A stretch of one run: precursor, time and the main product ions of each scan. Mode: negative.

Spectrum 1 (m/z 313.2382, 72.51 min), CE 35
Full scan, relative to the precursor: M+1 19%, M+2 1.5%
intense (above 25% of base peak): 293.3015 294.2443 295.2333 296.2934
moderate (5-25%): 124.9960 185.1107 243.1747 244.0168 252.2693 253.2359 267.2997 269.2994 270.1851 276.9802 278.1154
faint (below 5%): 186.2006 272.2137 279.1553

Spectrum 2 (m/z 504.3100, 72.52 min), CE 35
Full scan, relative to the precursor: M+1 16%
intense (above 25% of base peak): 242.1525 468.1669
moderate (5-25%): 208.0854 329.2918 373.2882 458.2765 460.3445 466.1898 469.2348 487.6764
faint (below 5%): 164.1802 277.2682 447.8123

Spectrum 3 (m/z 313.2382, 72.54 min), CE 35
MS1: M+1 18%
intense (above 25% of base peak): 293.2628 295.2120
moderate (5-25%): 171.1134 185.0515 243.1623
faint (below 5%): 127.0568 241.1738 267.2413

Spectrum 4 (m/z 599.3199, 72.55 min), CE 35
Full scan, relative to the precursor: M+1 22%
intense (above 25% of base peak): 241.1078 315.0840 419.4073
moderate (5-25%): 212.0654 223.0046 308.1945 457.2218 510.2615 519.4411 539.4632 553.2635 555.2333 581.1707
faint (below 5%): 263.9297 537.5250 538.3240

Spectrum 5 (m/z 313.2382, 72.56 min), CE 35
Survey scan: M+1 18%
intense (above 25% of base peak): 297.3652
moderate (5-25%): 269.3058 271.2954 279.2458 295.2768

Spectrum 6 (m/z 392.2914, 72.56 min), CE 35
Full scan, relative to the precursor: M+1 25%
intense (above 25% of base peak): 154.0340 303.3418 348.3170
moderate (5-25%): 288.8732 290.1344 349.1426 356.3377 374.3967 375.3183
faint (below 5%): 264.2164 313.1884

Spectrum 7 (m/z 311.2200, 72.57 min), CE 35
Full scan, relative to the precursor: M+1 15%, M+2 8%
intense (above 25% of base peak): 183.0049 275.2773 293.2450
moderate (5-25%): 168.9394 172.9513 184.0156 215.1757 223.2597 231.2076 235.1591 237.1901 249.2347 283.2411
faint (below 5%): 170.0769 185.1615 247.3102 253.2877 267.3154

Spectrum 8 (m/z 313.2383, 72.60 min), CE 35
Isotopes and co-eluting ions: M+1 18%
intense (above 25% of base peak): 293.3300 295.2454
moderate (5-25%): 185.0373 243.1089 267.2752 269.1494 277.2537
faint (below 5%): 127.1195

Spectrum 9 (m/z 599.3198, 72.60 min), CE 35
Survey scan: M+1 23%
intense (above 25% of base peak): 241.1318 315.1634 419.3176
moderate (5-25%): 223.0741 333.2258 459.1353 494.9938 526.2825 540.1602 563.1742 581.3797
faint (below 5%): 392.4409 525.3260 537.4594 539.0099

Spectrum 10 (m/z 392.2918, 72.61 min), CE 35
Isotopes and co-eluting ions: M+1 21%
intense (above 25% of base peak): 153.9292 255.2948 330.3953 348.2868
moderate (5-25%): 313.0236 345.9702 354.0033 355.1360 356.1656 357.4084 374.2148 377.0591
faint (below 5%): 331.8322 338.0709

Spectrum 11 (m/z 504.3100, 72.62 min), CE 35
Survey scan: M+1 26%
intense (above 25% of base peak): 242.1113 468.2435
moderate (5-25%): 145.9303 164.0041 208.1053 243.2267 244.1633 277.3076 278.3145 307.1774 460.4631 469.1502 486.0999
faint (below 5%): 224.1103 375.1640 386.0474

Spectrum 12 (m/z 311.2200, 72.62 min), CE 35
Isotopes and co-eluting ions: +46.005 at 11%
intense (above 25% of base peak): 182.9256 293.2383
moderate (5-25%): 169.2014 171.2238 173.0554 197.0954 198.1948 215.1364 239.2749 249.3039 267.1469 275.2469
faint (below 5%): 181.1539 185.1937 253.2954 263.1376

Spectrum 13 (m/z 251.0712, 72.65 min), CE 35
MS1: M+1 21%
intense (above 25% of base peak): 207.0595 214.8479 223.1332 251.0706
moderate (5-25%): 160.8234 204.9779 208.1310 209.1604 232.9740
faint (below 5%): 110.9889 180.1445 181.0168 194.1362 203.9308 220.2522 234.2457

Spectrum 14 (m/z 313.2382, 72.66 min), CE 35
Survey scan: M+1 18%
intense (above 25% of base peak): 293.2318 295.3516
moderate (5-25%): 171.1805 243.2667 269.1201 277.2232 294.7230
faint (below 5%): 185.1972 249.2934 296.2987

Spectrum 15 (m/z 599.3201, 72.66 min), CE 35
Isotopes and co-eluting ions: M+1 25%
intense (above 25% of base peak): 241.0950 283.3292 315.1403 419.4013
moderate (5-25%): 223.1924 511.5633 581.2100

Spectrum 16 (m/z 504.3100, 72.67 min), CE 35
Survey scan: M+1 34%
intense (above 25% of base peak): 242.1145 468.3222
moderate (5-25%): 164.1194 243.1112 259.1758 277.2521 277.9729 329.3976 346.3372 390.3357 431.9716 442.3418 443.4226 460.2772 466.2766 469.3619 485.9862
faint (below 5%): 416.3008

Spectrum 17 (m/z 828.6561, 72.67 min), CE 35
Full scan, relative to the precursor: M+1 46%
intense (above 25% of base peak): 699.2529 782.8179 784.0399 791.9918
moderate (5-25%): 325.2156 352.3351 652.3391 738.4533 740.4954 762.1237 780.7243 781.8720 810.3829

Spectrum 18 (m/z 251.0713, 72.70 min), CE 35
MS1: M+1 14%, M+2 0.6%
intense (above 25% of base peak): 207.0945 208.0822 214.9767 222.0865 223.0417
moderate (5-25%): 96.9034 104.9923 169.0222 179.1520 180.9617 183.0915 194.2026 205.2171 206.1452 209.1051 221.2373 224.1960 233.0501

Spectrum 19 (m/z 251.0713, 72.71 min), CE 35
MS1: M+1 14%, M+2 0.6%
intense (above 25% of base peak): 180.1369 207.1393 208.0708 209.0920 223.1986 224.0363
moderate (5-25%): 180.9879 184.0160 193.0259 195.1866 210.2307 214.9618 216.8725 222.1378 234.9674 237.1938

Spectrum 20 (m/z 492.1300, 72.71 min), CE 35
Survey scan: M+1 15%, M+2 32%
intense (above 25% of base peak): 454.2165 456.2165
moderate (5-25%): 455.3280

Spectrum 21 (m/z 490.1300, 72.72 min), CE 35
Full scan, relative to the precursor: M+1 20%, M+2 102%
intense (above 25% of base peak): 454.1653
faint (below 5%): 452.1319 471.8564

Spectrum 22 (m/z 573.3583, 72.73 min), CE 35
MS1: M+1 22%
intense (above 25% of base peak): 329.2673 426.4244 443.4764 555.4373
moderate (5-25%): 275.2714 277.2574 295.1423 312.3228 372.1516 408.2991 425.4012 459.3329 505.4189 527.1646 528.9017 529.5671 537.0352 544.9468

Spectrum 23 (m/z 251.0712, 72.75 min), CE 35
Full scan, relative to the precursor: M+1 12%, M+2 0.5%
intense (above 25% of base peak): 179.2039 207.2087 208.1010 209.1494 222.0455 223.1354
moderate (5-25%): 135.8717 137.1303 142.8979 178.1260 180.1438 182.0926 205.1804 206.1601 214.9808 215.8416 224.1018 233.2482

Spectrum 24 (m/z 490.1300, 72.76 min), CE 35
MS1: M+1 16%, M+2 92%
intense (above 25% of base peak): 454.2216

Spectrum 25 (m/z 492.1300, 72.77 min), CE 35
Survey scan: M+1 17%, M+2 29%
intense (above 25% of base peak): 454.1958 456.3332

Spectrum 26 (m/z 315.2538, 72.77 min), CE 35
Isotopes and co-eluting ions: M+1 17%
intense (above 25% of base peak): 297.3038 298.3101
moderate (5-25%): 140.8649 239.2372 251.2996 267.2487 269.2718

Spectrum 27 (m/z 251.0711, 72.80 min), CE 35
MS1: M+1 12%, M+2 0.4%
intense (above 25% of base peak): 207.0208 208.0126 209.0729 222.0092 223.0877
moderate (5-25%): 148.9083 193.9643 195.0422 206.0194 209.9921 224.0998 236.1592 237.2247

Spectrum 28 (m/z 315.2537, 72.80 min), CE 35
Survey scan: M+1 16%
intense (above 25% of base peak): 297.3708 298.3494
moderate (5-25%): 239.2846 267.3137 268.3217 269.2726 270.3284 295.0479 311.3860
faint (below 5%): 155.1315

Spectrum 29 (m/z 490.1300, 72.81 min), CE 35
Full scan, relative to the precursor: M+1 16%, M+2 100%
intense (above 25% of base peak): 454.1740

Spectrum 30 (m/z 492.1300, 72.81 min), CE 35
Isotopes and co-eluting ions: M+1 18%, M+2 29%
intense (above 25% of base peak): 454.2075 455.7030 456.3634

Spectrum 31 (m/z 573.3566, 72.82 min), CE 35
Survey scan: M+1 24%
intense (above 25% of base peak): 312.3010 408.4705 425.7600 426.4943 443.2745 555.5189
moderate (5-25%): 215.1034 277.3207 295.2535 310.9331 329.3920 372.1324 444.1403 459.4318 528.9650 535.2148 536.9368 538.0905

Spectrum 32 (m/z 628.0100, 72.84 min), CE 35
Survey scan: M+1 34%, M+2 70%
intense (above 25% of base peak): 377.0330

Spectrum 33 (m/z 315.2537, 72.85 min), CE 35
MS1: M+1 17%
intense (above 25% of base peak): 297.3307 298.3712
moderate (5-25%): 267.2680 268.2891 269.3294 295.3029 296.3101 311.2216
faint (below 5%): 141.0525

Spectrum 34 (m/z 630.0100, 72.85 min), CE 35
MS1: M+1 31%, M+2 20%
intense (above 25% of base peak): 377.0342 378.1609 378.9938

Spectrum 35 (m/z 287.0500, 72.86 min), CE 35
intense (above 25% of base peak): 251.1251
moderate (5-25%): 269.2403

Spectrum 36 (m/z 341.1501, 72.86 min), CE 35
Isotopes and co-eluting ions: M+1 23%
intense (above 25% of base peak): 297.1874
moderate (5-25%): 323.2380

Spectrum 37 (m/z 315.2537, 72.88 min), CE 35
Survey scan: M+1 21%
intense (above 25% of base peak): 297.2698
moderate (5-25%): 239.3000 267.3270 295.2980

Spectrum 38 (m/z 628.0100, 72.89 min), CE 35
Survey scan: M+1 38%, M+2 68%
intense (above 25% of base peak): 377.0049

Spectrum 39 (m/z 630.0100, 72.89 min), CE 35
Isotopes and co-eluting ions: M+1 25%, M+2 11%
intense (above 25% of base peak): 377.0656 378.1833 379.0009

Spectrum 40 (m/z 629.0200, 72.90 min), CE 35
intense (above 25% of base peak): 377.0262
moderate (5-25%): 378.0266

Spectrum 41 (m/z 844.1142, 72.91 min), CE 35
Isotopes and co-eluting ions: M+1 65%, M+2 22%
intense (above 25% of base peak): 593.1041

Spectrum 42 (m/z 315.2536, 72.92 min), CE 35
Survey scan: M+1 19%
intense (above 25% of base peak): 297.2816
moderate (5-25%): 267.2690 269.2359 295.3501
faint (below 5%): 239.2719

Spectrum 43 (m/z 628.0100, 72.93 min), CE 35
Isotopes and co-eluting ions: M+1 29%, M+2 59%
intense (above 25% of base peak): 376.9875

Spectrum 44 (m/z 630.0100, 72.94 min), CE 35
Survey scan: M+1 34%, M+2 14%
intense (above 25% of base peak): 377.0154 378.1243 379.0243

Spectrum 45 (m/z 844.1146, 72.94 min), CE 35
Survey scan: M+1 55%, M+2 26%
intense (above 25% of base peak): 593.1149

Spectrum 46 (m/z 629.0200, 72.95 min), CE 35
intense (above 25% of base peak): 377.0380
moderate (5-25%): 378.0840

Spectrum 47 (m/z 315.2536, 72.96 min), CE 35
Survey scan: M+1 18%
intense (above 25% of base peak): 297.3324
moderate (5-25%): 239.2646 267.2546 295.2928

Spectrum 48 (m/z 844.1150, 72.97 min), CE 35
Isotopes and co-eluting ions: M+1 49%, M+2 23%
intense (above 25% of base peak): 593.1251

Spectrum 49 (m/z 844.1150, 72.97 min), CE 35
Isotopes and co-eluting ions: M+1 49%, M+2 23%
intense (above 25% of base peak): 593.1581 594.1332

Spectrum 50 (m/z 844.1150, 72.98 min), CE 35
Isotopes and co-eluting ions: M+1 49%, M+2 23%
intense (above 25% of base peak): 593.1896 594.1545 595.1229

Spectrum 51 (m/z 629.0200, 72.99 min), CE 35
intense (above 25% of base peak): 377.0362
moderate (5-25%): 378.0331

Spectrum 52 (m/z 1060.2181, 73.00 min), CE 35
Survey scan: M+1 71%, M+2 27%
intense (above 25% of base peak): 809.1840

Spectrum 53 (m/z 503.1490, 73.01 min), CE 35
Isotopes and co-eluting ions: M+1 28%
intense (above 25% of base peak): 251.0803
faint (below 5%): 456.9911

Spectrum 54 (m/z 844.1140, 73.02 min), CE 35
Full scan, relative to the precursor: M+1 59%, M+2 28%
intense (above 25% of base peak): 593.1722 594.2084

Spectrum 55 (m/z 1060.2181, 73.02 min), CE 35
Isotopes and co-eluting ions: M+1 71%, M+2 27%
intense (above 25% of base peak): 809.2146 810.2651

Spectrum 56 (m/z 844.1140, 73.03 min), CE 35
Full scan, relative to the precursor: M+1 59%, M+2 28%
intense (above 25% of base peak): 593.1938 594.1788 595.0990

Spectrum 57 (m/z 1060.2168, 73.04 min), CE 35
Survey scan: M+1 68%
intense (above 25% of base peak): 809.1567

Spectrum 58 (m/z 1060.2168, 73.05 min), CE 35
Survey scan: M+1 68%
intense (above 25% of base peak): 809.2369 810.2213

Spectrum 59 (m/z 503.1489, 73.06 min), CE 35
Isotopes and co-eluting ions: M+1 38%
intense (above 25% of base peak): 251.0656

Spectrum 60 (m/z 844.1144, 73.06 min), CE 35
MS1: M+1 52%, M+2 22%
intense (above 25% of base peak): 593.1622 594.2109

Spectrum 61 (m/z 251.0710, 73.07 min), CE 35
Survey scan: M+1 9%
intense (above 25% of base peak): 208.0816 209.1077 223.0756 224.0984
moderate (5-25%): 149.8877 180.1047 181.1015 182.1217 193.9938 195.1934 196.0641 207.1133 210.1110 222.0708 225.0296 235.9472 237.2430
faint (below 5%): 184.0807

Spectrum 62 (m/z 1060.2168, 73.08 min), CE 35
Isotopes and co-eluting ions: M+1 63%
intense (above 25% of base peak): 809.2070

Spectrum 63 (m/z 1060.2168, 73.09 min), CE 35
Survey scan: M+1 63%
intense (above 25% of base peak): 809.2268 810.2217

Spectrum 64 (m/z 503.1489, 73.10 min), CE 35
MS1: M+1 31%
intense (above 25% of base peak): 251.1521
faint (below 5%): 305.3278

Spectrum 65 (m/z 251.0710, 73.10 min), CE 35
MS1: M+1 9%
intense (above 25% of base peak): 208.0982 209.0915 223.0858 224.0923
moderate (5-25%): 149.9700 180.0176 181.1942 182.1228 194.1050 195.1412 206.9855 210.0549 222.2391 225.2231 226.0634 236.1955 237.1706
faint (below 5%): 149.0361

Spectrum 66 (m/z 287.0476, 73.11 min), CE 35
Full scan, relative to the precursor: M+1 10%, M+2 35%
intense (above 25% of base peak): 251.0914
faint (below 5%): 269.3240

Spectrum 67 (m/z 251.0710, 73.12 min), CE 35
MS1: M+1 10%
intense (above 25% of base peak): 179.0935 207.1423 208.0918 209.1865 222.1385 223.1799
moderate (5-25%): 116.9793 145.9734 177.9028 206.1301 210.0719 224.1543
faint (below 5%): 169.1824 193.1908

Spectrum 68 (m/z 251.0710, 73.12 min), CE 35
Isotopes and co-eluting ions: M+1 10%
intense (above 25% of base peak): 208.1445 209.0469 223.0443 224.0523 225.0969
moderate (5-25%): 149.0318 169.8846 174.9165 180.1080 181.1626 193.9964 195.1083 207.0919 210.1265 234.1060 237.0368
faint (below 5%): 196.1185

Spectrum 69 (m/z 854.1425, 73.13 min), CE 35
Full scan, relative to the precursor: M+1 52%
intense (above 25% of base peak): 558.1335 559.1872 603.0670 809.2232
moderate (5-25%): 808.5567 810.2433

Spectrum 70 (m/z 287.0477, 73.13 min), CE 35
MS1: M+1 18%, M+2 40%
intense (above 25% of base peak): 251.0743

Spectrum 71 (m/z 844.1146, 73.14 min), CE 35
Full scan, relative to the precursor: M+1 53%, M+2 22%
intense (above 25% of base peak): 593.1781 594.1707 595.2158

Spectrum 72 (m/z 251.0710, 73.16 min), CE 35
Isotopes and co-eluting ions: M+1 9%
intense (above 25% of base peak): 207.1148 208.1221 209.0492 222.1783 223.1759
moderate (5-25%): 145.0598 148.9105 167.0676 180.8764 189.0835 195.0741 205.9806 224.1745 236.0224

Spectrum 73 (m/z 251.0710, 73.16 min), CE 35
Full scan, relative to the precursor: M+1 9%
intense (above 25% of base peak): 207.0654 208.0892 209.1009 222.0530 223.1146
moderate (5-25%): 179.1438 179.9819 193.1379 194.1512 206.2015 210.0405 224.2141 236.1539
faint (below 5%): 146.9452 249.2944

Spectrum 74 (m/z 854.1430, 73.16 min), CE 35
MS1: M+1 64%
intense (above 25% of base peak): 558.2079 559.1670 603.1165 809.2239
moderate (5-25%): 557.5601

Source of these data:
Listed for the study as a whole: food metagenome, blank sample
Instrument: LTQ-FT (Thermo Fisher Scientific)
Sample: organism: food metagenome; food: Cheese (Parmesan)
Dataset: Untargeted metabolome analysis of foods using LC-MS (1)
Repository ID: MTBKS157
